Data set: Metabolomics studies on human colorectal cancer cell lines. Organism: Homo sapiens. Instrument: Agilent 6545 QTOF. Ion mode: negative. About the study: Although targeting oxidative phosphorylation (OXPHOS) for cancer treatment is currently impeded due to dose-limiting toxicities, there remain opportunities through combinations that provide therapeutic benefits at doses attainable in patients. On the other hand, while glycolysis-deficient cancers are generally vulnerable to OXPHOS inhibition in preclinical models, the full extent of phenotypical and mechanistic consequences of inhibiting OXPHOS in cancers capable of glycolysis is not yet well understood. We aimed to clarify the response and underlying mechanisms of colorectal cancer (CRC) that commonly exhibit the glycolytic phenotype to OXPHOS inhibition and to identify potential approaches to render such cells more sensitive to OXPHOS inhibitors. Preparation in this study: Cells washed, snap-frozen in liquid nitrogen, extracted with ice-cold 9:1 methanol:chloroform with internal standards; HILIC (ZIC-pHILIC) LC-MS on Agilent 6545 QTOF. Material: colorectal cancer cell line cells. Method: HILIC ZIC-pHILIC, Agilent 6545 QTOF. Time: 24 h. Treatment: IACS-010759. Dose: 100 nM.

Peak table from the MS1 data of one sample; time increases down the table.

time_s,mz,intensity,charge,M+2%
1259,260.900,2.2e3,-,-
1261,238.859,2.4e3,-,-
1264,89.000,2.5e3,-,-
1264,342.846,2.5e3,-,-
1264,464.762,2.4e3,-,-
1265,358.820,2.4e3,-,-
1266,231.005,2.2e3,-,-
1267,188.997,4.1e3,-,-
1267,398.791,3.5e3,-,-
1269,100.986,3.1e3,-,-
1269,398.814,2.3e3,-,-
1270,120.053,4.8e3,-,-
1270,144.975,3.9e3,-,-
1271,414.766,2.4e3,-,-
1272,156.946,3.4e3,-,-
1272,156.959,2.5e3,-,-
1274,417.095,3.2e3,1,-
1274,276.872,2.9e3,-,-
1274,255.232,2.5e3,-,-
1275,144.991,3.2e3,-,-
1275,260.901,2.4e3,-,-
1277,276.875,2.7e3,-,-
1277,394.998,2.8e3,-,-
1279,276.872,2.6e3,-,-
1280,156.959,2.3e3,-,-
1283,259.032,7.4e3,-,-
1283,352.097,3.6e3,-,-
1283,258.940,3.2e3,-,-
1283,78.978,2.8e3,-,-
1284,521.981,2.7e3,-,-
1287,96.990,4.0e3,-,-
1288,337.926,2.8e3,-,-
1290,430.972,2.2e3,-,-
1290,92.026,2.2e3,-,-
1291,156.960,2.4e3,-,-
1291,331.001,2.1e3,-,-
1294,260.879,4.8e3,-,-
1294,231.004,2.6e3,-,-
1295,78.978,2.5e3,-,-
1296,188.981,8.0e3,-,-
1296,326.851,3.7e3,-,-
1297,417.094,4.7e3,-,-
1299,111.001,2.2e3,-,-
1300,366.843,2.2e3,-,-
1302,245.918,2.2e3,-,-
1304,435.082,2.5e3,-,-
1304,294.896,2.2e3,-,-
1304,242.979,2.1e3,-,-
1307,292.911,4.2e3,-,-
1308,579.026,5.9e3,1,-
1308,435.087,2.5e3,-,-
1308,116.941,2.2e3,-,-
1309,395.000,2.3e3,-,-
1314,326.032,2.3e3,-,-
1314,418.099,2.2e3,-,-
1315,331.000,2.3e3,-,-
1315,233.019,2.3e3,-,-
1316,444.995,2.2e3,-,-
1317,234.923,5.7e3,-,-
1317,435.087,2.7e3,-,-
1317,234.940,2.7e3,-,-
1317,337.926,2.5e3,-,-
1318,281.003,2.3e3,-,-
1318,594.961,2.1e3,-,-
1319,120.053,5.0e3,-,-
1319,394.999,2.2e3,-,-
1319,233.022,2.2e3,-,-
1321,78.978,3.4e3,-,-
1322,244.905,3.7e3,-,-
1322,257.924,2.4e3,-,-
1323,100.946,2.2e3,-,-
1325,210.990,3.1e3,-,-
1326,197.958,4.4e3,-,-
1326,310.923,3.1e3,-,-
1331,394.998,2.8e3,-,-
1331,444.996,2.3e3,-,-
1332,330.979,4.9e3,-,-
1333,352.098,6.6e3,-,-
1333,325.183,2.8e3,-,-
1334,115.921,5.7e3,-,-
1335,233.942,4.2e3,-,-
1335,189.031,2.7e3,-,-
1336,326.031,2.8e3,-,-
1336,257.925,2.1e3,-,-
1336,234.940,3.2e3,-,-
1336,310.876,3.1e3,-,-
1336,270.939,2.9e3,-,-
1337,417.095,7.6e3,-,-
1338,137.988,3.0e3,-,-
1338,231.004,2.4e3,-,-
1338,258.940,4.2e3,-,-
1338,238.978,3.7e3,-,-
1338,313.951,3.4e3,-,-
1339,560.899,3.8e3,-,-
1339,366.926,2.5e3,-,-
1340,96.990,4.2e3,-,-
1340,603.987,2.3e3,-,-
1341,139.000,3.4e3,-,-
1342,234.923,6.4e3,-,-
1342,199.954,2.4e3,-,-
